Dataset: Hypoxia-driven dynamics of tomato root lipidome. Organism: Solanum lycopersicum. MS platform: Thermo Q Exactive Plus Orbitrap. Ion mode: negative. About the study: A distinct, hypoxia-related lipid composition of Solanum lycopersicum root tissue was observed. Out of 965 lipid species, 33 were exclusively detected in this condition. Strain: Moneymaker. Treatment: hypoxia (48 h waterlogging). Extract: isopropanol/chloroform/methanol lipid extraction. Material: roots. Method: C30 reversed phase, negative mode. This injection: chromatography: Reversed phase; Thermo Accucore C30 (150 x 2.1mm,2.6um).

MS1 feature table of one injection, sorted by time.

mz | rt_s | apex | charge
433.3687 | 1430 | 6.4e4 | 1
416.2274 | 1430 | 6.1e4 | 1
341.2402 | 1430 | 5.7e4 | -
353.2123 | 1432 | 1.2e5 | -
127.0387 | 1432 | 1.0e5 | -
912.6705 | 1432 | 7.0e4 | 1
173.9253 | 1432 | 6.7e4 | -
157.8999 | 1432 | 6.2e4 | -
204.8819 | 1432 | 5.1e4 | -
159.9778 | 1434 | 3.1e5 | -
113.0228 | 1434 | 3.0e5 | -
162.8924 | 1434 | 2.0e5 | -
131.9143 | 1434 | 1.3e5 | -
206.9721 | 1434 | 7.7e4 | -
186.8872 | 1434 | 6.7e4 | -
160.9901 | 1434 | 6.2e4 | -
158.9810 | 1434 | 5.7e4 | -
978.7542 | 1434 | 5.7e4 | 1
159.0387 | 1434 | 5.3e4 | -
115.9595 | 1434 | 5.1e4 | -
134.8934 | 1435 | 3.4e5 | -
133.9223 | 1435 | 3.3e5 | -
792.6337 | 1435 | 3.0e5 | 1
219.8781 | 1435 | 2.8e5 | -
112.9810 | 1435 | 1.9e5 | -
838.6233 | 1435 | 1.7e5 | 1
160.9782 | 1435 | 1.1e5 | -
871.6661 | 1435 | 1.0e5 | -
158.9674 | 1435 | 6.4e4 | -
138.0185 | 1437 | 3.0e5 | -
437.2057 | 1437 | 2.2e5 | 1
299.9191 | 1437 | 7.3e4 | -
158.9828 | 1437 | 5.9e4 | -
158.9898 | 1437 | 5.3e4 | -
407.1687 | 1438 | 9.7e4 | -
164.8944 | 1438 | 9.2e4 | -
212.8490 | 1438 | 8.6e4 | -
209.8492 | 1438 | 8.3e4 | -
112.9907 | 1438 | 5.7e4 | -
210.8483 | 1438 | 5.6e4 | -
158.9090 | 1438 | 5.5e4 | -
340.2363 | 1440 | 4.9e5 | -
222.8777 | 1440 | 4.4e5 | -
160.9728 | 1440 | 3.0e5 | -
114.9327 | 1440 | 2.9e5 | -
112.9449 | 1440 | 2.2e5 | -
160.9173 | 1440 | 1.4e5 | -
156.8938 | 1440 | 1.3e5 | -
176.9123 | 1440 | 1.3e5 | -
158.8922 | 1440 | 7.9e4 | -
101.9227 | 1440 | 7.1e4 | -
170.8323 | 1440 | 7.1e4 | -
100.9447 | 1440 | 6.8e4 | -
845.6509 | 1440 | 6.7e4 | -
233.9303 | 1440 | 6.7e4 | -
196.8782 | 1440 | 6.6e4 | -
241.8563 | 1440 | 6.4e4 | -
158.9679 | 1440 | 6.1e4 | -
343.8525 | 1440 | 6.0e4 | -
333.8559 | 1440 | 5.9e4 | -
330.8570 | 1440 | 5.8e4 | -
128.9273 | 1440 | 5.6e4 | -
168.8352 | 1440 | 5.6e4 | -
335.8560 | 1440 | 5.5e4 | -
115.8786 | 1440 | 5.3e4 | -
208.8482 | 1440 | 4.9e4 | -
113.9248 | 1442 | 4.0e5 | -
189.9203 | 1442 | 3.0e5 | -
101.9323 | 1442 | 2.7e5 | -
216.8791 | 1442 | 2.6e5 | -
142.9278 | 1442 | 2.4e5 | -
258.9007 | 1442 | 2.2e5 | -
145.9301 | 1442 | 1.8e5 | -
341.8573 | 1442 | 1.8e5 | -
342.8550 | 1442 | 1.7e5 | -
224.8798 | 1442 | 1.7e5 | -
218.8774 | 1442 | 1.6e5 | -
159.8928 | 1442 | 1.6e5 | -
213.9101 | 1442 | 1.5e5 | 1
130.9277 | 1442 | 1.5e5 | -
160.8916 | 1442 | 1.3e5 | -
200.8581 | 1442 | 1.3e5 | -
188.8870 | 1442 | 1.3e5 | -
136.8904 | 1442 | 1.2e5 | -
180.9723 | 1442 | 1.1e5 | -
290.8657 | 1442 | 1.1e5 | -
336.8557 | 1442 | 9.6e4 | -
183.8970 | 1442 | 9.6e4 | -
134.9205 | 1442 | 9.5e4 | -
210.9159 | 1442 | 9.4e4 | -
197.9624 | 1442 | 9.1e4 | -
161.8930 | 1442 | 8.9e4 | -
130.0497 | 1442 | 8.8e4 | -
251.8853 | 1442 | 8.7e4 | -
271.0160 | 1442 | 8.4e4 | -
118.9352 | 1442 | 8.3e4 | -
319.8725 | 1442 | 8.3e4 | -
677.5520 | 1442 | 8.3e4 | -
332.8265 | 1442 | 8.2e4 | -
206.8827 | 1442 | 7.1e4 | -
101.9400 | 1442 | 7.0e4 | -
102.9305 | 1442 | 6.6e4 | -
199.8503 | 1442 | 6.4e4 | -
294.9503 | 1442 | 6.1e4 | -
248.8492 | 1442 | 5.7e4 | -
206.8502 | 1442 | 5.4e4 | -
329.9015 | 1442 | 5.3e4 | -
193.9307 | 1442 | 5.2e4 | -
410.8426 | 1442 | 5.0e4 | -
314.7661 | 1442 | 5.0e4 | -
118.9228 | 1443 | 3.3e5 | -
248.9603 | 1443 | 3.2e5 | -
220.8770 | 1443 | 3.0e5 | -
415.2240 | 1443 | 2.1e5 | -
190.8875 | 1443 | 1.8e5 | -
221.8783 | 1443 | 1.7e5 | -
184.8889 | 1443 | 1.2e5 | -
228.9054 | 1443 | 1.0e5 | -
288.8649 | 1443 | 9.7e4 | -
322.7975 | 1443 | 7.8e4 | -
189.8881 | 1443 | 7.7e4 | -
257.9084 | 1443 | 7.1e4 | -
180.8832 | 1443 | 6.7e4 | -
334.8549 | 1443 | 6.5e4 | -
173.8681 | 1443 | 6.3e4 | -
124.9900 | 1443 | 6.2e4 | -
259.9008 | 1443 | 5.4e4 | -
114.9884 | 1445 | 1.7e5 | -
187.8880 | 1445 | 1.3e5 | -
112.9977 | 1445 | 8.1e4 | -
287.8661 | 1445 | 7.9e4 | -
192.8897 | 1445 | 6.7e4 | -
236.9299 | 1445 | 6.3e4 | -
284.8671 | 1445 | 6.2e4 | -
119.9230 | 1445 | 4.9e4 | -
112.9800 | 1446 | 2.3e5 | -
112.9460 | 1446 | 1.9e5 | -
113.0242 | 1446 | 1.4e5 | -
239.0596 | 1446 | 7.9e4 | -
313.0786 | 1446 | 6.8e4 | -
822.6440 | 1446 | 6.7e4 | -
165.0399 | 1446 | 5.4e4 | -
928.7011 | 1448 | 2.1e5 | 1
754.6566 | 1448 | 1.6e5 | 1
966.7536 | 1448 | 5.0e4 | -
912.7150 | 1453 | 6.9e4 | 1
193.9305 | 1453 | 5.1e4 | -
112.9976 | 1455 | 6.3e4 | -
983.7322 | 1456 | 1.1e5 | 1
840.6484 | 1458 | 2.1e5 | 1
991.7455 | 1459 | 1.4e5 | 1
117.9350 | 1460 | 3.7e5 | -
726.6619 | 1462 | 1.9e5 | 1
117.9273 | 1463 | 4.3e5 | -
133.9223 | 1463 | 2.3e5 | -
852.6487 | 1463 | 2.2e5 | 1
112.9449 | 1463 | 2.0e5 | -
118.9228 | 1463 | 1.8e5 | -
148.9177 | 1463 | 1.6e5 | -
353.2123 | 1463 | 1.4e5 | -
118.9255 | 1463 | 1.3e5 | -
258.9007 | 1463 | 1.0e5 | -
112.9976 | 1463 | 7.2e4 | -
336.8557 | 1463 | 5.5e4 | -
176.9123 | 1463 | 5.0e4 | -
145.0495 | 1465 | 4.1e5 | -
189.9204 | 1465 | 2.2e5 | -
100.9245 | 1465 | 1.7e5 | -
142.9278 | 1465 | 1.6e5 | -
188.8870 | 1465 | 1.1e5 | -
160.9173 | 1465 | 1.1e5 | -
213.9101 | 1465 | 6.9e4 | -
290.8657 | 1465 | 6.8e4 | -
192.8896 | 1465 | 6.3e4 | -
118.9352 | 1465 | 5.8e4 | -
200.8582 | 1465 | 5.1e4 | -
117.9350 | 1467 | 4.7e5 | -
222.8777 | 1467 | 4.0e5 | -
145.9225 | 1467 | 3.5e5 | 1
248.9603 | 1467 | 3.0e5 | -
220.8770 | 1467 | 2.7e5 | -
219.8782 | 1467 | 2.5e5 | -
216.8791 | 1467 | 2.4e5 | -
224.8798 | 1467 | 1.8e5 | -
342.8549 | 1467 | 1.5e5 | -
218.8774 | 1467 | 1.4e5 | -
187.8880 | 1467 | 1.2e5 | -
159.8928 | 1467 | 1.1e5 | -
127.0387 | 1467 | 1.1e5 | -
156.8938 | 1467 | 9.3e4 | -
160.8916 | 1467 | 9.3e4 | -
197.9625 | 1467 | 9.0e4 | -
299.9191 | 1467 | 6.8e4 | -
161.8930 | 1467 | 6.4e4 | -
158.8921 | 1467 | 6.2e4 | -
164.8944 | 1467 | 6.1e4 | -
186.8872 | 1467 | 5.9e4 | -
340.8596 | 1467 | 5.5e4 | -
170.8324 | 1467 | 5.4e4 | -
101.9400 | 1467 | 5.3e4 | -
